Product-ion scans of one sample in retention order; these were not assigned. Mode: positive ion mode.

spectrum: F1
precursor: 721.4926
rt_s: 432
mass: [719.498,133.090,506.245,603.315,105.091,627.177,442.252,604.320,96.922,252.177,505.346,91.065,528.995,545.406]
I: [100,59,51,50,49,49,49,49,44,43,41,40,40,40]

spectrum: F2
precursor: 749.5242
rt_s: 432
mass: [691.368,310.160,389.080,637.386,640.954,747.512,459.951,711.407,234.046,417.207,525.858,397.239,562.289,271.203]
I: [100,86,61,61,60,59,56,53,53,52,51,50,50,48]

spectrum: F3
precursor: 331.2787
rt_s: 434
mass: [313.273,239.239,257.252,313.907,207.114,240.248,75.043,290.085,331.277,272.867,311.203,137.132,196.870,289.960]
I: [100,59,30,23,19,18,18,16,15,15,14,13,13,9]

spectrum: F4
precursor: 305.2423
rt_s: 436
mass: [259.242,175.148,178.167,199.144,107.090,218.174,177.165,289.218,105.077,189.166,203.177,147.120,163.152,258.230]
I: [100,63,57,57,44,42,40,40,37,37,37,34,31,31]

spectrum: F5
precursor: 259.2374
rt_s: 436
mass: [259.240,177.165,109.101,203.178,135.119,149.130,123.117,179.181,235.908,191.071,84.094,163.146,204.179,123.095]
I: [100,91,82,40,37,35,32,32,26,24,19,16,16,15]

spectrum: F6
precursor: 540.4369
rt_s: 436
mass: [327.205,540.445,133.086,523.429,328.212,177.115,214.156,498.360,497.356,524.423,103.079,288.264,171.176,131.081]
I: [100,74,25,17,15,15,11,10,10,9,9,9,8,8]

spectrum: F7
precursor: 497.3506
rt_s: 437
mass: [283.176,497.356,494.569,479.391,495.567,133.086,284.178,283.229,395.140,241.749,177.110,441.230,257.256,97.104]
I: [100,46,29,22,19,16,12,12,9,8,8,8,8,7]

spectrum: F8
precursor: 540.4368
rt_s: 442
mass: [523.420,497.358,524.425,177.115,133.087,285.278,537.609,498.363,489.502,117.094,239.144,327.204,87.047,118.091]
I: [100,52,31,27,22,15,15,13,10,10,9,9,9,8]

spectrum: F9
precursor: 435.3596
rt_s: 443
mass: [435.365,239.150,228.116,133.092,177.115,89.064,329.301,241.256,240.149,197.227,391.341,285.275,188.062,242.269]
I: [100,39,23,15,13,12,10,9,9,9,8,7,7,7]

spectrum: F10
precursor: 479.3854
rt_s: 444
mass: [479.390,283.175,435.367,133.086,177.108,140.039,265.181,329.299,443.233,402.198,284.184,436.394,420.199,191.801]
I: [100,47,41,40,33,31,29,29,27,26,25,25,24,22]

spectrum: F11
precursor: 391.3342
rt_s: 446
mass: [195.127,207.032,133.087,389.263,223.061,141.164,285.274,356.148,309.011,177.165,220.031,389.304,351.188,329.296]
I: [100,73,58,58,48,46,45,41,40,39,33,31,25,25]

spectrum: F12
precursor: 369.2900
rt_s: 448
mass: [119.090,326.146,352.321,219.022,228.100,328.240,345.243,367.328,327.227,367.283,154.105,98.107,153.104]
I: [100,100,89,82,75,64,59,54,51,41,23,19,16]

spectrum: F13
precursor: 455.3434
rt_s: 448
mass: [437.341,203.180,177.163,409.349,438.342,205.158,455.346,163.148,410.362,247.171,329.252,109.103,261.182,391.345]
I: [100,60,40,39,33,32,32,29,24,22,22,18,18,16]

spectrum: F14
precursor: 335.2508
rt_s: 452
mass: [335.255,85.110,316.270,207.818,292.870,287.091,329.796]
I: [100,18,16,11,8,3,3]

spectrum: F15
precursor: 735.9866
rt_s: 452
mass: [735.997,377.214,89.059,734.012,177.111,733.518,727.479,724.999,703.499,334.190,166.088,612.515,260.064,655.352]
I: [100,29,27,25,19,16,15,15,14,14,13,11,10,10]

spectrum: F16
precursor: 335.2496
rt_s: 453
mass: [290.226,147.122,261.225,333.015,296.140,198.094,333.132,270.137]
I: [100,63,59,44,43,37,37,14]

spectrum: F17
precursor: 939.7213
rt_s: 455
mass: [481.354,499.381,522.383,427.325,898.784,694.470,462.732,472.981,809.949,716.932,269.773,436.945,440.514,549.215]
I: [100,38,31,28,28,27,23,22,22,22,21,19,19,19]

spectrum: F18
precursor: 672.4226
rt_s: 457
mass: [672.433,614.423,669.967,466.211,641.395,254.138,212.247,213.114,629.396,664.883,291.192,395.276,591.419,466.360]
I: [100,17,16,12,12,11,11,11,11,10,10,10,10,9]

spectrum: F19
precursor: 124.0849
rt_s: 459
mass: [124.088,107.066]
I: [100,6]

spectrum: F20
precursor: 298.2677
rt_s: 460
mass: [257.250,239.236,275.256,275.205,260.103,230.867,89.063,208.183,141.988,167.037,137.133,158.009,258.263,240.236]
I: [100,23,18,13,11,11,10,10,10,9,8,8,8,6]

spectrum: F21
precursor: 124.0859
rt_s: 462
mass: [124.088,123.086,124.541,124.305]
I: [100,10,2,2]

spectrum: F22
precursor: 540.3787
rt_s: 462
mass: [89.060,133.087,177.112,538.383,537.875,529.362,265.164,355.067,131.072,221.141,537.616,428.260,333.185,422.248]
I: [100,93,77,77,45,41,35,35,34,31,25,24,24,23]

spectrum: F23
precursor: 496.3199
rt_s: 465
mass: [494.562,133.086,270.317,89.061,486.327,485.343,333.181,90.063,103.078,151.099,472.258,242.281,359.361,481.269]
I: [100,10,10,9,9,8,6,6,5,5,5,5,5,5]

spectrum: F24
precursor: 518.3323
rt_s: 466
mass: [133.091,507.357,395.235,508.351,177.119,453.306,515.335,251.112,173.141,457.321,516.257,516.328,413.280,422.238]
I: [100,83,82,60,53,53,47,45,43,43,42,42,39,39]

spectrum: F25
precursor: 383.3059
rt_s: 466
mass: [341.187,381.322,341.162,338.335,169.036,256.131,255.153,156.140,271.104,228.029,241.056,151.114,210.816,300.280]
I: [100,99,93,79,78,71,67,62,62,58,57,56,54,52]

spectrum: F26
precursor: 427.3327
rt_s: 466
mass: [427.337,409.298,425.229,321.212,425.354,175.146,407.344,177.166,390.091,352.145,408.363,220.217,228.121,381.213]
I: [100,11,11,9,9,9,9,9,8,7,7,6,6,6]

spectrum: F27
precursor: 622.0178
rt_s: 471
mass: [115.076,351.955,244.932,416.947,559.988,175.141,157.123,460.002,619.420,618.468,288.257,175.120,129.091,228.122]
I: [100,72,65,64,62,57,57,54,51,49,49,48,45,44]

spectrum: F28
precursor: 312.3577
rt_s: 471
mass: [312.361,271.263,308.376,255.253,215.144,232.880,310.311,235.242,293.283,253.253,81.073]
I: [100,15,4,4,3,3,3,3,3,3,1]

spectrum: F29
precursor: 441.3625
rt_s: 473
mass: [199.159,217.199,423.357,173.137,161.133,245.938,341.275,185.008,291.269,283.253,233.188,235.211,175.131,344.801]
I: [100,97,81,79,70,69,63,62,61,58,55,55,52,52]

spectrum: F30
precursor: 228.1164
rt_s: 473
mass: [228.120,134.020]
I: [100,3]

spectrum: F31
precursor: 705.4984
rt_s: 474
mass: [184.082,299.059,267.001,703.494,358.194,171.102,473.842,219.093,702.577,228.130,323.743,208.031,229.215,263.180]
I: [100,60,53,52,52,46,36,35,34,31,31,30,30,29]

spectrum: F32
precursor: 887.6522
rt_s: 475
mass: [173.154,231.199,115.114,347.275,174.161,117.089,289.236,175.137,463.377,887.645,715.483,407.304,217.189,509.866]
I: [100,52,37,24,21,20,18,15,11,11,10,9,9,9]

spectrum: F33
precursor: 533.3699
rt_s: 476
mass: [530.413,531.396,214.042,208.898,103.078,239.936,430.679,359.954,293.201,407.246,375.330,317.203,228.120,461.257]
I: [100,88,70,69,67,64,64,52,51,51,44,40,39,36]

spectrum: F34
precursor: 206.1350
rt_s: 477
mass: [206.139,188.130,170.116,190.094,76.075,98.101,102.059,80.949]
I: [100,19,8,4,4,4,3,2]

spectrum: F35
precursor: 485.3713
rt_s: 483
mass: [485.378,483.303,203.130,425.300,447.328,417.186,430.288,482.372,133.982,282.036,347.281,400.914,228.123,247.014]
I: [100,12,11,9,8,8,7,7,7,7,7,7,6,6]

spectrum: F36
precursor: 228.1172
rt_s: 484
mass: [157.982,200.976,158.959,128.877]
I: [100,100,83,21]

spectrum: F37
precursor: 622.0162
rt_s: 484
mass: [477.991,540.005,103.078,601.725,619.921,619.439,620.424,269.932,338.681,246.989,225.934,475.994,370.960,164.958]
I: [100,95,91,64,63,62,61,57,57,57,56,54,52,51]

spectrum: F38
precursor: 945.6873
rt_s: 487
mass: [173.155,115.113,231.195,233.182,289.245,752.997,347.291,232.202,290.236,390.296,807.429,389.297,901.307,234.158]
I: [100,37,20,17,16,15,13,13,13,12,12,12,12,12]

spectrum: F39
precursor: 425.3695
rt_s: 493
mass: [205.192,219.210,137.132,159.000,109.108,231.165,165.133,135.117,149.126,382.224,208.179,245.224,361.199,220.208]
I: [100,73,72,68,67,56,52,50,46,46,46,45,44,43]

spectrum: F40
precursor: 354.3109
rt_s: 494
mass: [331.302,313.291,332.306,314.290,113.078,295.285,131.086,272.767,127.096,352.360,261.221,99.065,75.024,95.019]
I: [100,41,29,21,19,17,15,13,11,11,10,10,9,8]

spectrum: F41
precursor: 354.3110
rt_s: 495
mass: [331.302,332.309,313.292,127.096,131.090,229.124,99.066,147.084,128.059,77.007,95.017,111.119,315.295,301.246]
I: [100,20,12,10,9,9,8,7,7,7,6,6,6,6]

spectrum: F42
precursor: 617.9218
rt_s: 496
mass: [617.925,483.273,133.088,609.927,413.985,609.414,576.406,593.870,577.377,176.100,113.130,317.231,102.072,576.879]
I: [100,42,37,36,30,29,28,28,27,26,26,24,22,22]

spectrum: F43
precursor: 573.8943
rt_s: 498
mass: [504.969,271.264,571.418,373.211,228.117,175.127,547.400,133.078,87.079,251.179,415.104,229.125,415.978,264.132]
I: [100,90,87,78,72,71,69,68,68,68,67,62,62,61]

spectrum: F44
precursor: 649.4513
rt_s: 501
mass: [228.115,387.241,548.616,312.990,563.335,271.149,503.323,299.172,97.057,646.499,528.319,272.152,501.323,549.614]
I: [100,97,77,53,53,50,47,46,44,44,43,42,40,40]

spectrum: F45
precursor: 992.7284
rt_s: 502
mass: [992.743,488.331,177.113,975.711,127.152,341.350,409.761,836.557,684.260,932.703,973.883,953.698,679.372,442.781]
I: [100,35,18,18,16,15,15,15,14,14,14,13,13,13]

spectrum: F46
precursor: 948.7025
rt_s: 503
mass: [948.713,133.083,175.131,909.625,177.113,931.663,297.313,945.650,488.329,113.129,763.650,89.060,111.119,619.394]
I: [100,20,14,10,10,10,9,8,7,7,7,6,6,6]

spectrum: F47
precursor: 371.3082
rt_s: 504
mass: [129.057,147.065,101.061,259.194,369.295,111.118,113.138,111.069,266.967,241.181,212.046,367.183,129.084,111.042]
I: [100,63,45,38,23,15,15,15,14,13,12,12,11,11]

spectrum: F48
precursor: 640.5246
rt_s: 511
mass: [640.530,623.504,624.528,133.087,89.063,177.108,624.483,468.838,341.355,391.021,620.596,134.087,228.119,140.151]
I: [100,21,11,7,7,6,5,5,4,4,4,4,4,4]

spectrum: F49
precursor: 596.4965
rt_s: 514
mass: [579.476,580.486,179.107,137.093,445.279,253.283,484.345,390.307,99.114,430.736,318.001,222.087,299.062,320.021]
I: [100,36,28,28,25,24,24,22,21,20,20,20,19,19]

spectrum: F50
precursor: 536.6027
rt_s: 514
mass: [282.292,298.349,534.607,133.085,228.119,284.328,94.068,97.102,209.928,190.869,90.977,310.359,366.985,195.122]
I: [100,94,79,60,59,55,52,48,45,45,44,42,41,38]

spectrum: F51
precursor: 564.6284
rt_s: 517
mass: [564.636,310.311,282.280,327.338,281.292,228.121,299.305,283.279,209.128,311.308,149.137,95.085,389.243,562.131]
I: [100,89,78,35,25,23,14,11,10,9,9,8,8,8]

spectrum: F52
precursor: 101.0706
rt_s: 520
mass: [101.074,101.343,101.258,100.125]
I: [100,7,4,3]

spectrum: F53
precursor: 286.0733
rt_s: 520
mass: [228.118,284.333,127.103,229.130,197.976,186.104,207.209,228.925,243.868,115.006]
I: [100,31,28,25,24,24,16,9,6,5]

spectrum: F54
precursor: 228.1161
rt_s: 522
mass: [138.973,132.093,102.948,182.963,183.092,200.990,103.980]
I: [100,82,77,76,73,23,20]

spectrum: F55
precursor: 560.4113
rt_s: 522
mass: [173.152,117.091,175.130,115.112,233.177,291.222,159.128,228.117,231.200,292.217,558.394,115.075,97.121,557.325]
I: [100,71,52,33,26,20,12,12,10,9,9,9,9,9]

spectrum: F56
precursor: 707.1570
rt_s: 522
mass: [228.121,355.063,447.121,641.433,357.054,703.721,175.129,300.087,482.323,236.096,449.119,442.298,549.342,160.057]
I: [100,59,53,47,46,44,43,43,43,41,40,40,40,39]

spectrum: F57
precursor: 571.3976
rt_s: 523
mass: [173.155,115.112,214.156,272.198,101.097,311.217,233.173,231.192,117.092,347.280,185.133,569.435,429.281,371.243]
I: [100,72,50,23,20,19,19,17,16,16,15,15,14,12]

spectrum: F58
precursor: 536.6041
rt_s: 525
mass: [282.278,536.611,281.295,299.303,283.286,284.323,228.118,489.798]
I: [100,99,16,13,10,7,6,6]

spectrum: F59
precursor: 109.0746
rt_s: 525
mass: [109.078,89.512]
I: [100,26]

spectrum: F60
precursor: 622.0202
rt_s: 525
mass: [622.024,228.115,540.023,191.180,540.977,313.102,351.967,332.954,242.932,331.959,309.947,286.056,284.821,560.513]
I: [100,15,11,10,9,8,8,8,8,7,7,7,7,7]

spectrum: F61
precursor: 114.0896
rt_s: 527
mass: [114.091,113.066]
I: [100,15]

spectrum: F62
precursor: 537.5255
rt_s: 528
mass: [282.279,281.296,299.305,283.281,300.311]
I: [100,27,27,20,4]

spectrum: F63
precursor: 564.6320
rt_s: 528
mass: [564.638,282.279,310.307,228.129,562.526,328.336,327.333,309.329,179.124,311.310,561.509,300.317,540.786,281.014]
I: [100,57,42,19,15,15,13,12,12,12,12,11,11,11]

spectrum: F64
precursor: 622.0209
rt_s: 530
mass: [622.029,331.957,228.122,175.134,199.166,195.134,291.950,619.521,561.518,229.118,270.000,173.152,271.007,420.952]
I: [100,12,11,7,7,5,5,5,5,5,5,5,5,5]

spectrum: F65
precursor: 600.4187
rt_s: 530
mass: [115.113,173.154,369.267,117.088,228.125,214.158,243.173,101.098,185.135,347.280,429.280,116.113,175.140,445.307]
I: [100,83,30,25,24,21,21,19,18,17,15,14,14,13]

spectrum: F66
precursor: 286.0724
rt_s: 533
mass: [228.120,243.895,229.121,284.299,245.871,156.992,269.145,80.946,286.074,262.895,82.945]
I: [100,16,14,13,12,11,11,9,9,6,4]

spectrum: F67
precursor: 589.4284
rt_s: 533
mass: [117.092,115.112,173.154,175.129,587.552,233.173,231.195,291.220,101.098,228.120,349.265,407.299,87.046,251.179]
I: [100,68,63,56,48,44,32,28,26,20,19,16,13,12]

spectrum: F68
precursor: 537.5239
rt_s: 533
mass: [282.278,253.042,365.167,281.297,283.285,309.106,477.293,462.258,228.117,478.293,299.302,499.277,421.230,471.802]
I: [100,41,29,19,16,15,14,12,12,11,11,10,10,8]

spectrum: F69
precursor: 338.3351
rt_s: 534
mass: [193.193,123.084,125.097,321.320,156.131,170.152,189.164,142.096,113.097,195.175,80.949,298.033,100.075,198.862]
I: [100,74,72,70,69,63,62,58,56,51,49,49,42,42]

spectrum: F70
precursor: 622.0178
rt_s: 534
mass: [622.023,287.948,327.971,409.981,228.122,423.357,227.961,532.252,115.116,257.182,321.149,418.020,527.265,583.395]
I: [100,15,9,8,7,7,7,7,7,7,7,7,6,6]

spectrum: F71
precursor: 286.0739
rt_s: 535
mass: [228.120,261.906,284.332,243.882,286.077,229.129]
I: [100,12,7,6,6,5]

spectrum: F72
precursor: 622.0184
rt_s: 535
mass: [228.130,373.963,413.970,164.919,229.123,226.108,620.429,288.080,285.325,620.205,162.911,173.150,248.908,228.904]
I: [100,89,86,68,67,66,57,55,54,51,48,47,46,45]

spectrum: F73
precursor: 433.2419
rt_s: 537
mass: [228.121,229.126,149.026,430.322,228.167,137.059,377.805,160.991,315.188,307.183,431.261,364.190,317.216,355.804]
I: [100,28,19,16,15,14,10,10,9,8,7,7,6,6]

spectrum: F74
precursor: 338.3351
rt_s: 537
mass: [298.274,321.314,152.103,97.101,245.143,168.116,336.344,280.018,290.883,170.151,237.230,275.252,240.233,267.282]
I: [100,92,64,58,44,41,39,38,38,36,31,31,30,23]

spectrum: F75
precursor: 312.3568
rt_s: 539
mass: [312.360,192.005,295.232,189.105,97.071,252.109,189.997,310.182,250.123,310.309]
I: [100,13,12,12,11,11,11,10,8,6]

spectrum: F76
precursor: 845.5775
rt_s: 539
mass: [845.590,228.118,807.997,400.878,702.470,630.396,227.192,556.872,843.224,710.840,253.115,814.852,242.914,480.380]
I: [100,23,15,11,10,10,9,8,8,7,7,7,7,6]

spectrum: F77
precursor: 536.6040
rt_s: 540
mass: [536.612,282.277,283.281,228.120,80.949,453.783,489.817,479.373,408.771,281.291,299.305,298.347,277.217,318.794]
I: [100,19,11,9,7,6,6,6,5,5,4,4,4,4]

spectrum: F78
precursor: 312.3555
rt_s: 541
mass: [312.360,97.107,276.897,179.020,310.308,265.156,228.126,226.995]
I: [100,19,12,9,9,9,8,3]

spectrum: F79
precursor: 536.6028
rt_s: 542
mass: [282.283,299.306,281.297,283.282,489.815,408.783,471.794,273.805,267.001,298.353,206.139,311.028,262.857,479.371]
I: [100,60,49,47,37,23,20,20,18,17,17,17,17,16]

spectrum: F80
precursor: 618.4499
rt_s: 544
mass: [117.092,173.153,175.133,115.112,231.194,233.174,176.139,251.188,291.211,228.120,559.514,615.573,174.158,234.181]
I: [100,88,72,52,37,27,23,19,18,16,15,15,15,14]

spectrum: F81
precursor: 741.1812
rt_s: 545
mass: [299.062,503.105,281.052,504.114,341.018,429.094,415.039,342.019,239.093,221.083,322.081,355.072,505.122,282.051]
I: [100,60,49,37,24,22,17,15,14,13,13,13,13,12]

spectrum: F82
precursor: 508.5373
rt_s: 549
mass: [508.543,149.132,506.565,98.982,228.122,320.089,226.217,254.246,99.120,319.830,138.905,314.811,351.013,307.223]
I: [100,9,9,9,9,8,8,7,7,7,6,6,6,6]

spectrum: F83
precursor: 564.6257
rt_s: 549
mass: [228.121,310.312,282.281,286.083,491.175,562.398,299.300,330.877,239.062,359.104,283.289,226.105,514.081,219.132]
I: [100,79,30,28,27,22,21,20,19,18,18,16,16,15]

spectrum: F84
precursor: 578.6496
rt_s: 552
mass: [113.131,281.050,326.382,125.136,305.158,228.120,310.315,576.591,279.165,261.098,575.402,417.986,200.177,326.362]
I: [100,79,79,77,71,69,69,68,58,56,56,54,54,54]

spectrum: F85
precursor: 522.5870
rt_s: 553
mass: [270.315,298.345,520.579,299.353,228.118,271.318,483.345,314.915,482.273,280.049,297.333,452.965,477.410,479.288]
I: [100,45,39,20,17,17,16,14,14,13,11,11,11,10]

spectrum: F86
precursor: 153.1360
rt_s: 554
mass: [135.932,135.092]
I: [100,64]

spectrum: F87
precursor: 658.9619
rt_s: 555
mass: [173.155,115.113,117.091,231.196,233.173,228.120,214.154,369.260,347.281,272.201,545.360,243.174,232.202,81.033]
I: [100,79,27,27,24,22,22,22,21,17,17,17,15,14]

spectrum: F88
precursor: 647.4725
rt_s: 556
mass: [233.171,175.134,117.091,115.080,115.114,176.140,291.219,228.119,158.124,173.159,644.518,551.929,348.169,157.126]
I: [100,72,58,39,36,34,27,26,25,22,22,20,19,17]

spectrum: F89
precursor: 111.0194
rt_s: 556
mass: [111.091,111.055]
I: [100,66]

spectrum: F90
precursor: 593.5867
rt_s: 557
mass: [310.311,593.594,311.317,309.326,327.333,312.313,281.303,292.236,328.336,378.962,228.117,456.091,578.345,296.290]
I: [100,54,37,17,14,9,9,9,8,8,7,6,6,6]

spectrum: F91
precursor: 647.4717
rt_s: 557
mass: [117.092,173.154,175.135,233.176,349.265,101.095,156.142,605.134,309.228,174.160,359.224,466.341,231.193,115.075]
I: [100,93,56,49,25,24,16,15,15,13,13,12,12,11]

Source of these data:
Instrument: maXis
Preparation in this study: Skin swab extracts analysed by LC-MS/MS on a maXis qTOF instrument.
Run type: pooled QC
Project: skin swabs
Tags: skin swabs, lesions
